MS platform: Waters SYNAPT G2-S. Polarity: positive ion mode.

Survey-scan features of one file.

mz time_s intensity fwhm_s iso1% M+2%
557.091 566 1.8e3 17 49 -
536.162 566 1.1e3 24 - -
622.465 566 8.3e2 28 - -
350.253 566 5.5e2 130 - -
366.140 566 5.2e2 37 - -
338.341 566 4.8e2 62 - -
250.177 566 4.6e2 17 - -
442.299 566 4.3e2 29 - -
164.930 566 3.9e2 90 - -
283.262 566 3.2e2 37 - -
531.382 570 2.4e3 25 - -
327.229 570 1.4e3 20 - -
317.206 570 1.3e3 29 - -
619.434 570 1.1e3 37 - -
575.410 570 1.1e3 28 - -
735.516 570 9.1e2 15 - -
137.071 570 7.8e2 158 - -
152.022 570 7.6e2 85 - -
289.153 570 7.1e2 135 - -
319.259 570 4.4e2 32 - -
167.056 570 4.0e2 44 - -
293.171 570 3.8e2 37 - -
176.011 570 3.0e2 33 - -
391.280 570 2.6e2 29 - -
399.306 575 5.0e3 28 25 -
443.332 575 3.8e3 28 26 -
371.253 575 2.9e3 15 - -
383.274 575 2.4e3 12 - -
427.300 575 2.1e3 28 - -
620.402 575 1.7e3 25 - -
664.512 575 7.6e2 20 - -
236.997 575 5.9e2 73 - -
329.227 575 5.7e2 60 - -
415.281 575 5.7e2 28 - -
220.111 575 5.4e2 85 - -
132.077 575 4.9e2 52 - -
621.268 575 3.9e2 72 - -
705.517 575 3.5e2 29 - -
487.357 578 4.7e3 33 - -
114.066 578 1.5e3 166 - -
138.055 578 1.3e3 85 - -
224.028 578 1.0e3 117 - -
339.248 578 6.7e2 37 - -
595.337 578 6.5e2 32 - -
503.334 578 6.3e2 32 - -
114.091 578 3.7e2 105 - -
103.076 578 2.9e2 25 - -
155.154 578 2.7e2 62 - -
282.277 582 2.7e3 24 - -
270.277 582 2.6e3 20 - -
793.559 582 1.8e3 15 - -
385.175 582 1.0e3 45 - -
369.260 582 7.9e2 25 - -
335.254 582 5.3e2 25 - -
678.453 582 4.1e2 20 - -
284.328 582 3.9e2 52 - -
280.095 582 3.8e2 198 - -
149.082 582 3.7e2 102 - -
384.843 582 2.5e2 20 - -
282.220 586 2.6e3 32 - -
200.862 586 1.7e3 85 - -
353.265 586 1.2e3 13 - -
250.176 586 9.6e2 20 - -
481.309 586 8.2e2 24 - -
252.875 586 7.7e2 89 - -
515.352 586 5.9e2 20 - -
136.048 586 5.8e2 109 - -
352.810 586 2.7e2 25 - -
184.888 590 2.4e3 109 - -
261.109 590 1.5e3 263 - -
609.358 590 7.6e2 37 - -
240.002 590 4.5e2 153 - -
229.067 590 4.0e2 49 - -
608.784 590 4.0e2 40 - -
284.293 590 3.9e2 37 - -
166.084 590 3.5e2 50 - -
258.821 590 3.4e2 37 - -
339.156 590 2.8e2 77 - -
327.380 590 2.7e2 28 - -
677.439 595 3.4e3 25 - -
545.397 595 1.6e3 17 - -
649.424 595 1.3e3 28 - -
271.186 595 9.1e2 145 - -
685.425 595 8.8e2 25 - -
285.129 595 6.1e2 85 - -
242.846 595 3.6e2 57 - -
339.252 595 3.3e2 32 - -
327.098 598 1.7e3 28 - -
501.374 598 1.5e3 25 - -
637.389 598 6.5e2 20 - -
226.159 598 5.9e2 89 - -
359.103 598 4.8e2 20 - -
167.117 598 4.8e2 113 - -
462.851 598 4.0e2 37 - -
333.152 598 3.9e2 49 - -
709.320 598 3.4e2 64 - -
298.240 598 3.2e2 41 - -
150.976 598 3.0e2 28 - -
229.104 598 2.9e2 35 - -
299.108 598 2.6e2 88 - -
